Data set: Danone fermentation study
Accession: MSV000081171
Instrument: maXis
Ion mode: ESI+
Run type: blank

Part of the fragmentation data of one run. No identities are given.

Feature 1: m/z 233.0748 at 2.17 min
99.0897 35
105.0332 56
117.9966 24
161.0317 32
179.0135 30
190.0520 34
197.0128 96
209.0662 79
210.1521 21
210.9322 40
215.0195 100

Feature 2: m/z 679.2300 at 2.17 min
337.1045 79
338.1147 5
365.0715 5
365.1359 100
366.1367 24
504.9476 4

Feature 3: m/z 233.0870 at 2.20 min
77.0381 18
105.0320 100
112.9910 18
149.1084 22
160.9965 58
178.9908 24
185.0116 22
197.0031 43
201.1209 33
204.0211 29
209.0666 84
210.9003 30
215.0269 94
217.1077 29

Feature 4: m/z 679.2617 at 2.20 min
337.1040 25
365.1355 100
366.1373 16

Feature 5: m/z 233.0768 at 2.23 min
105.0324 11
111.0401 7
117.0059 6
149.0078 6
151.0136 3
155.0020 5
168.9206 5
172.9472 3
177.9971 3
178.9965 4
186.1138 3
191.9500 7
196.8879 6
197.0132 11
198.1342 4
207.0579 5
208.9987 6
209.0636 11
209.9646 5
215.0205 9
218.9503 4
233.0764 100

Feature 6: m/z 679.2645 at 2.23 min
197.0126 5
337.1029 84
338.1034 15
339.1071 6
365.0899 8
365.1354 100
366.1353 33
455.8451 4
512.9619 5
575.9643 5

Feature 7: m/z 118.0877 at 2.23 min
94.9425 6
118.0844 100

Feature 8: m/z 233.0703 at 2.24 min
99.9778 20
105.0309 100
118.9207 32
159.0676 36
163.0272 25
163.0776 36
171.9555 33
178.9998 45
188.0027 38
191.9397 41
198.0718 23
211.9871 20
215.0220 77

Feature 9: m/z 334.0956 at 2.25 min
105.0115 6
105.0336 13
149.0575 100
150.0610 7
215.0308 8
307.9554 5
334.0978 11

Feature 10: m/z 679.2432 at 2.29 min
337.1038 61
338.1055 12
365.1358 100
366.1382 25
367.1482 5

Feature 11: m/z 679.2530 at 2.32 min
337.1021 69
338.1095 9
365.0957 4
365.1346 100
366.1462 16

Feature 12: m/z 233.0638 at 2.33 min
84.9575 26
105.0323 82
133.9655 30
155.0734 29
178.9946 41
188.9245 26
197.0083 100
208.8599 35
209.0502 53
214.1472 36
214.9964 29
215.0281 50
215.0783 24
217.0895 29
223.0475 27

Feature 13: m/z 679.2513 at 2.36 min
337.1022 42
338.1053 10
365.1354 100
366.1399 22

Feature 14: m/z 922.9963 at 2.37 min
175.9865 10
228.9083 7
229.9247 17
245.9344 8
246.9171 8
247.9303 25
250.9125 12
268.9254 7
299.9213 14
319.9377 11
321.9250 15
339.9348 7
341.9388 8
342.9152 8
411.9463 11
433.9411 13
453.9478 9
454.9356 8
545.9554 8
563.9669 9
565.9592 33
566.9700 8
657.9730 9
675.9859 10
677.9760 71
678.9797 12
789.9936 100
790.9758 16

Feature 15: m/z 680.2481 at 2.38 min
337.1032 35
338.1083 9
365.1383 100
366.1386 20

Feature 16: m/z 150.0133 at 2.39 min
77.0423 9
105.0321 100
106.0361 27
107.0173 11
130.9884 6
132.0022 6
150.0143 18

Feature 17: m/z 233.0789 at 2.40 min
117.0015 5
155.0036 5
160.9926 8
163.0714 13
173.0835 6
188.9241 4
190.9657 5
209.0677 4
209.1873 8
211.9468 5
215.0222 7
233.0808 100

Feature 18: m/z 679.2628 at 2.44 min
105.0337 6
337.1046 43
338.1055 10
339.1136 8
340.1179 6
365.1349 100
366.1382 24
443.0325 4

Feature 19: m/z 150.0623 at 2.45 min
77.0381 19
105.0334 100
126.9954 9
128.0121 9
140.0310 10
140.9515 9
148.0130 7
148.1251 7

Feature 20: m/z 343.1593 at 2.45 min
105.0328 31
163.0740 100
164.0747 11

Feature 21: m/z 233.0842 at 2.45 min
105.0330 100
118.9226 20
152.9794 34
158.0049 18
163.0643 31
178.9939 26
190.9431 35
191.0273 47
194.9464 25
197.0140 35
198.0796 20
208.1618 22
209.0636 58
211.0260 18
215.0274 83
217.9589 19
218.0705 35
225.0629 28
228.9601 25

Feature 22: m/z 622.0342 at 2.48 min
170.9615 6
187.0272 9
230.9865 6
242.1507 6
247.9287 8
274.9312 7
301.3304 9
331.9503 6
338.0988 7
351.0071 6
373.9622 7
395.9614 7
397.8938 7
413.9608 8
424.0527 8
444.9391 7
447.1223 9
463.0459 8
464.9710 6
468.7657 6
472.4438 6
504.2589 10
523.0576 8
534.7354 12
539.9983 10
549.9855 6
559.0819 7
622.0253 100

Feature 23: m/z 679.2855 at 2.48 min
337.1041 78
338.1070 15
339.1070 6
365.0891 4
365.1336 100
366.1378 28

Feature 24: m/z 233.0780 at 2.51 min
77.0328 2
105.0308 15
124.9950 4
150.9807 4
160.9868 3
161.9950 3
190.9683 4
193.9237 5
197.0115 15
209.0647 20
212.9403 3
215.0195 10
217.1062 3
218.0712 10
222.0135 3
227.9545 3
228.9597 2
229.9969 3
231.0070 3
233.0768 100

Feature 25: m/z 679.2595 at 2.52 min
337.0432 4
337.1041 47
338.1077 12
365.1370 100
366.1391 28

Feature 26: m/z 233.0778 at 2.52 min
105.0312 23
132.0060 9
137.0069 6
152.9468 7
160.9913 8
163.0015 6
163.0764 14
178.9985 7
181.0407 5
191.0442 5
196.9770 7
197.0123 17
200.0611 8
200.0979 9
204.9420 10
207.2039 5
209.0614 31
210.9814 9
212.9920 5
213.9612 11
215.0244 42
233.0795 100

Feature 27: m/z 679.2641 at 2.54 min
337.1039 40
338.1075 7
365.1369 100
366.1407 18

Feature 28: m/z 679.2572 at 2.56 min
337.1068 55
338.1043 14
365.1361 100
366.1358 26
367.1419 6

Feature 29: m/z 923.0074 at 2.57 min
175.9852 4
229.9204 6
236.9570 4
238.9538 5
245.9361 6
246.9229 6
247.9349 15
248.9152 6
250.9141 5
319.9323 11
321.9267 18
341.9366 5
411.9452 4
431.9478 5
433.9437 5
451.9567 6
453.9510 9
545.9558 4
565.9631 22
655.9749 6
657.9738 4
675.9806 6
677.9775 46
678.9887 5
789.8610 4
789.9875 60
790.9920 11
923.0112 100

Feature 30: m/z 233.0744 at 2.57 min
84.9572 4
105.0328 32
118.9977 5
131.0026 5
151.0025 3
153.0880 4
158.9244 4
164.0776 6
179.0048 10
179.0288 6
197.0135 15
200.9426 3
209.0654 24
214.9831 5
215.0304 7
221.0729 9
222.0747 6
226.9537 5
233.0761 100

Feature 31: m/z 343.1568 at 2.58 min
105.0311 26
163.0742 100
164.0791 11

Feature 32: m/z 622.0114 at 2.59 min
183.9557 44
229.9075 31
241.9422 28
245.9378 42
256.0461 35
278.0469 28
291.9393 26
300.0537 32
306.8575 25
308.8213 32
312.8494 28
337.1039 100
351.9608 25
352.9369 25
404.0122 26
405.0089 39
408.0179 28
412.1432 25
442.9166 42
455.9795 42
461.9577 28
493.9951 25
540.0142 33
541.1018 40
552.0841 25
558.0077 47
559.7784 40
572.8975 31

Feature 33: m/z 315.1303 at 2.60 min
105.0322 13
149.0587 100
150.0607 11

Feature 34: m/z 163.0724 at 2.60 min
105.0337 72
117.9782 5
131.9994 7
135.1118 8
158.9961 7
163.0762 100

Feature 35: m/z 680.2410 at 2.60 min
337.1043 62
338.1096 11
339.1164 6
365.1333 100
366.1380 24

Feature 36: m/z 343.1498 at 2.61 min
105.0319 19
163.0751 100
164.0784 21

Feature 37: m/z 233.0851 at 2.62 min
84.0410 13
105.0333 56
130.9980 18
143.8381 13
144.9742 17
163.0651 12
168.9717 14
179.0029 13
182.9706 20
193.9316 10
197.0150 22
197.1217 20
199.0921 15
209.0644 100
209.9588 23
215.0251 23
218.0695 47
221.0025 16
222.0699 11
228.0214 11
231.0273 18

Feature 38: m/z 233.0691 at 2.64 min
105.0343 100
106.0402 25
168.9165 33
173.0843 20
178.9996 52
197.0121 55
198.9237 17
201.0058 18
205.0361 23
209.0622 60
215.0228 63

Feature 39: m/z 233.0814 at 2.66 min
105.0314 33
116.9802 9
169.9052 9
178.9861 8
188.9138 6
197.0112 39
200.9926 5
209.0659 39
215.0231 17
216.0212 7
218.9554 7
219.0354 9
233.0774 100

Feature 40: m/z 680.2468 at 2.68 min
337.1050 39
338.1096 12
365.1331 100
366.1356 17
367.1441 8

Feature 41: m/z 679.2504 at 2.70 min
337.1036 58
365.1371 100
366.0793 4
366.1396 25

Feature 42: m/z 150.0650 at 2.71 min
77.0384 12
95.0477 11
104.0020 7
105.0316 100
128.0194 7
132.0009 6
138.0531 13
146.0251 7

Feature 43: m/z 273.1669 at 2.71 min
105.0304 8
125.9849 12
149.0639 12
198.0193 15
229.8927 8
232.0377 5
244.9133 6
244.9369 12
268.9485 24
271.1098 9
273.1653 100

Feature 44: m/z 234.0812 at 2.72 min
76.9715 26
105.0327 26
106.0334 18
134.9989 22
162.9820 17
170.9431 15
189.0435 16
190.9608 22
197.0110 21
207.1168 21
211.9388 16
217.1056 50
219.0100 15
234.0836 100

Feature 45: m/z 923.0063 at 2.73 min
229.9207 4
236.9601 7
246.9184 5
247.9318 16
248.9169 4
250.9109 7
299.9287 6
317.9355 3
319.9301 4
321.9298 15
341.9280 7
342.9213 6
433.9416 5
451.9508 6
453.9532 9
543.9556 6
545.9557 8
563.9717 3
565.9639 20
566.9393 3
657.9778 6
675.9758 4
677.9745 43
678.9795 9
789.9894 57
791.0005 9
791.9841 4
923.0126 100

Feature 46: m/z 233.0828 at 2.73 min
77.0371 28
99.9877 18
105.0312 100
145.0188 15
160.9887 32
172.9464 23
179.0010 40
180.8478 21
183.9943 24
197.0143 74
197.0663 19
200.0410 22
209.0633 64
210.0676 25
211.0424 38
211.9321 25
214.9720 19
215.0214 49
218.0609 25

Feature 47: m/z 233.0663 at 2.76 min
105.0326 100
106.0356 21
117.9955 13
131.0016 14
146.0494 14
151.9410 23
154.9417 17
160.9945 17
179.0075 48
183.0112 13
185.0588 21
186.0098 13
188.9166 21
197.0133 35
206.9478 17
209.0628 17
215.0154 43
218.0710 53
218.9305 15
220.8306 25

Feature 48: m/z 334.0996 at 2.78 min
105.0315 16
149.0587 100
150.0621 12
209.0742 5
215.0273 4
267.0556 5
285.0796 5
334.0979 28

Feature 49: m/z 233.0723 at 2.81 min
77.0380 27
90.9447 37
93.9565 27
105.0332 100
117.0510 39
168.9480 20
179.0004 45
179.0819 30
197.0140 87
205.1865 30
206.0753 23
209.0595 85
209.9527 26
210.8784 35
211.1208 34
215.0214 38
230.9940 34

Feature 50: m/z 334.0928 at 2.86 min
104.9442 4
105.0307 15
149.0583 100
150.0600 15
197.0141 4
233.0322 6
285.0610 5
334.0969 10

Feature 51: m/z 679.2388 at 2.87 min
337.1050 37
338.1107 7
365.0981 7
365.1359 100
366.1387 22
367.1399 4
